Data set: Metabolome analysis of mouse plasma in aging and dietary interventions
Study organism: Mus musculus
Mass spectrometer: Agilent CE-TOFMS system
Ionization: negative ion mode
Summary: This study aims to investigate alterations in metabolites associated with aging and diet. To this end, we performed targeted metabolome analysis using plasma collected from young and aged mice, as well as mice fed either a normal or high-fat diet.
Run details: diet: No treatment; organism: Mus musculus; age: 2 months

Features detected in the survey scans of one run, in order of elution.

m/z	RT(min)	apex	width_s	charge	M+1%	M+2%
58.626	24.45	3.5e3	5	-	-	-
120.563	24.45	3.5e3	9	-	-	-
59.762	24.46	1.1e4	4	-	-	-
119.888	24.46	8.0e3	8	-	-	-
118.808	24.47	1.7e3	4	-	-	-
58.902	24.48	4.2e3	5	-	-	-
120.595	24.48	3.5e3	9	-	-	-
92.517	24.48	1.9e3	7	-	-	-
121.497	24.48	1.7e3	5	-	-	-
121.594	24.48	1.6e3	3	-	-	-
60.791	24.49	2.9e3	5	-	-	-
120.627	24.50	3.3e3	9	-	-	-
61.237	24.50	2.2e3	9	-	-	-
60.090	24.51	9.9e3	9	-	-	-
61.327	24.51	2.0e3	3	-	-	-
118.124	24.51	1.9e3	5	-	-	-
59.802	24.52	1.0e4	5	-	-	-
60.321	24.52	5.3e3	4	-	-	-
120.672	24.52	3.2e3	8	-	-	-
60.737	24.52	3.2e3	3	-	-	-
120.914	24.52	2.5e3	4	-	-	-
60.276	24.54	5.2e3	7	-	-	-
92.493	24.54	2.0e3	4	-	-	-
120.819	24.56	2.7e3	4	-	-	-
60.669	24.57	3.3e3	7	-	-	-
60.950	24.57	2.5e3	5	-	-	-
62.029	24.57	2.3e3	5	-	-	-
118.061	24.57	1.9e3	5	-	-	-
92.134	24.58	1.1e4	5	-	-	-
92.164	24.58	5.2e3	5	-	-	-
58.617	24.58	3.9e3	6	-	-	-
121.523	24.58	1.7e3	7	-	-	-
59.984	24.59	1.5e4	35	-	-	-
61.515	24.59	1.7e3	5	-	-	-
155.001	24.60	1.8e3	16	-	-	-
92.539	24.60	1.8e3	6	-	-	-
106.018	24.60	1.6e3	3	-	-	-
92.293	24.61	3.5e3	9	-	-	-
60.208	24.62	6.2e3	5	-	-	-
61.209	24.62	2.1e3	3	-	-	-
118.884	24.62	1.6e3	5	-	-	-
120.870	24.65	2.7e3	11	-	-	-
61.451	24.65	1.9e3	3	-	-	-
106.022	24.65	1.8e3	15	-	-	-
59.955	24.66	7.5e3	10	-	-	-
120.174	24.67	7.8e3	17	-	-	-
61.597	24.67	1.6e3	5	-	-	-
61.478	24.68	1.8e3	5	-	-	-
60.321	24.69	5.4e3	5	-	-	-
60.529	24.69	4.1e3	3	-	-	-
91.036	24.69	1.5e3	7	-	-	-
92.237	24.70	3.6e3	7	-	-	-
120.934	24.71	2.5e3	3	-	-	-
92.528	24.71	2.0e3	9	-	-	-
123.991	24.71	1.8e3	80	-	-	-
118.718	24.71	1.7e3	5	-	-	-
119.518	24.73	1.7e4	5	-	-	-
119.887	24.73	7.6e3	5	-	-	-
118.617	24.74	1.8e3	9	-	-	-
137.045	24.76	1.8e3	43	-	-	-
60.167	24.78	6.8e3	9	-	-	-
120.781	24.78	2.9e3	5	-	-	-
118.852	24.78	1.6e3	5	-	-	-
61.382	24.79	1.9e3	16	-	-	-
121.331	24.80	2.1e3	5	-	-	-
120.270	24.81	5.5e3	11	-	-	-
120.845	24.81	2.6e3	8	-	-	-
92.215	24.83	4.5e3	26	-	-	-
121.562	24.85	1.6e3	4	-	-	-
62.029	24.86	2.1e3	6	-	-	-
58.475	24.86	1.9e3	7	-	-	-
150.044	24.86	1.5e3	108	-	-	-
61.392	24.87	1.9e3	5	-	-	-
121.594	24.87	1.7e3	6	-	-	-
120.398	24.88	4.5e3	3	-	-	-
58.733	24.88	4.0e3	6	-	-	-
61.451	24.88	1.8e3	3	-	-	-
155.001	24.88	1.7e3	37	-	-	-
120.487	24.89	3.9e3	10	-	-	-
60.574	24.89	3.6e3	6	-	-	-
60.769	24.89	2.9e3	6	-	-	-
120.175	24.91	7.5e3	10	-	-	-
294.977	24.91	2.5e3	5	-	-	-
118.935	24.91	1.8e3	7	-	-	-
60.090	24.93	1.0e4	9	-	-	-
121.357	24.93	1.9e3	5	-	-	-
61.574	24.93	1.6e3	3	-	-	-
119.932	24.94	6.9e3	5	-	-	-
60.547	24.95	3.7e3	5	-	-	-
121.139	24.95	2.6e3	7	-	-	-
106.022	24.95	1.7e3	13	-	-	-
58.942	24.96	4.6e3	17	-	-	-
59.609	24.97	1.6e4	11	-	-	-
118.642	24.97	1.9e3	5	-	-	-
118.503	24.97	1.7e3	5	-	-	-
60.203	24.98	6.2e3	5	-	-	-
60.910	24.98	2.4e3	7	-	-	-
92.415	24.98	2.3e3	5	-	-	-
118.212	24.98	2.0e3	5	-	-	-
92.595	24.98	1.6e3	3	-	-	-
91.037	24.99	1.7e3	4	-	-	-
96.975	24.99	1.6e3	32	-	-	-
60.411	25.00	4.6e3	6	-	-	-
120.474	25.00	3.8e3	5	-	-	-
120.589	25.00	3.4e3	9	-	-	-
294.982	25.00	2.3e3	21	-	-	-
60.810	25.01	2.7e3	7	-	-	-
121.312	25.01	2.0e3	6	-	-	-
60.122	25.03	8.4e3	8	-	-	-
92.348	25.04	3.0e3	7	-	-	-
118.415	25.04	2.0e3	5	-	-	-
60.773	25.05	3.0e3	7	-	-	-
119.531	25.07	1.6e4	7	-	-	-
61.391	25.08	1.8e3	5	-	-	-
60.380	25.09	5.0e3	7	-	-	-
61.091	25.09	3.1e3	25	-	-	-
121.229	25.09	2.2e3	9	-	-	-
61.364	25.09	2.0e3	10	-	-	-
92.494	25.09	1.9e3	7	-	-	-
60.637	25.10	3.3e3	4	-	-	-
61.633	25.10	1.6e3	5	-	-	-
120.602	25.11	3.4e3	4	-	-	-
106.019	25.11	1.8e3	20	-	-	-
118.934	25.13	1.7e3	5	-	-	-
60.167	25.14	6.7e3	13	-	-	-
92.488	25.15	2.1e3	5	-	-	-
118.389	25.17	2.0e3	5	-	-	-
61.830	25.17	1.6e3	9	-	-	-
59.980	25.18	1.5e4	20	-	-	-
120.174	25.18	7.6e3	6	-	-	-
120.653	25.18	3.1e3	7	-	-	-
58.553	25.18	2.9e3	7	-	-	-
121.203	25.18	2.2e3	5	-	-	-
61.647	25.18	1.6e3	7	-	-	-
119.531	25.21	1.6e4	15	-	-	-
59.591	25.21	1.6e4	7	-	-	-
118.985	25.21	1.6e3	5	-	-	-
120.717	25.23	3.0e3	5	-	-	-
118.137	25.23	2.0e3	5	-	-	-
118.668	25.23	1.8e3	9	-	-	-
118.471	25.24	2.0e3	7	-	-	-
61.547	25.24	1.6e3	9	-	-	-
120.979	25.25	2.4e3	4	-	-	-
121.421	25.25	1.9e3	6	-	-	-
96.975	25.25	1.6e3	14	-	-	-
120.244	25.26	5.8e3	11	-	-	-
123.987	25.26	1.9e3	11	-	-	-
59.609	25.27	1.6e4	4	-	-	-
121.370	25.27	1.9e3	9	-	-	-
61.597	25.27	1.6e3	4	-	-	-
60.792	25.29	2.7e3	6	-	-	-
62.026	25.29	2.4e3	9	-	-	-
118.504	25.29	1.8e3	4	-	-	-
118.820	25.29	1.6e3	7	-	-	-
92.134	25.30	1.0e4	5	-	-	-
60.167	25.30	6.7e3	7	-	-	-
92.163	25.30	5.3e3	5	-	-	-
118.567	25.30	1.8e3	3	-	-	-
60.122	25.32	8.4e3	5	-	-	-
60.185	25.32	6.7e3	35	-	-	-
61.711	25.32	1.5e3	6	-	-	-
60.900	25.33	2.6e3	6	-	-	-
118.409	25.33	2.1e3	6	-	-	-
394.979	25.34	1.6e3	92	-	-	-
60.774	25.35	3.0e3	14	-	-	-
294.976	25.35	2.4e3	7	-	-	-
96.971	25.35	1.8e3	4	-	-	-
118.966	25.36	1.7e3	5	-	-	-
60.515	25.38	3.8e3	5	-	-	-
61.437	25.43	1.7e3	8	-	-	-
61.574	25.43	1.6e3	5	-	-	-
94.996	25.44	1.5e3	5	-	-	-
59.980	25.45	1.6e4	7	-	-	-
92.134	25.45	1.1e4	32	-	-	-
92.192	25.45	4.7e3	218	-	-	-
60.665	25.45	3.2e3	7	-	-	-
96.975	25.45	1.8e3	52	-	-	-
106.021	25.45	1.7e3	21	-	-	-
123.991	25.45	1.7e3	6	-	-	-
61.214	25.46	2.4e3	9	-	-	-
60.167	25.47	6.7e3	23	-	-	-
60.746	25.47	3.0e3	5	-	-	-
60.964	25.47	2.5e3	4	-	-	-
118.820	25.47	1.5e3	5	-	-	-
119.518	25.48	1.6e4	4	-	-	-
92.572	25.48	1.7e3	3	-	-	-
155.005	25.48	1.6e3	5	-	-	-
58.942	25.49	4.5e3	17	-	-	-
60.113	25.50	8.7e3	7	-	-	-
120.174	25.50	7.4e3	13	-	-	-
294.982	25.50	2.2e3	13	-	-	-
118.922	25.50	1.6e3	3	-	-	-
60.090	25.53	9.8e3	5	-	-	-
60.692	25.53	3.1e3	7	-	-	-
92.343	25.53	2.7e3	5	-	-	-
121.216	25.53	2.2e3	5	-	-	-
118.757	25.53	1.7e3	3	-	-	-
58.968	25.54	4.4e3	7	-	-	-
121.446	25.54	2.0e3	5	-	-	-
122.048	25.55	3.0e3	5	-	-	-
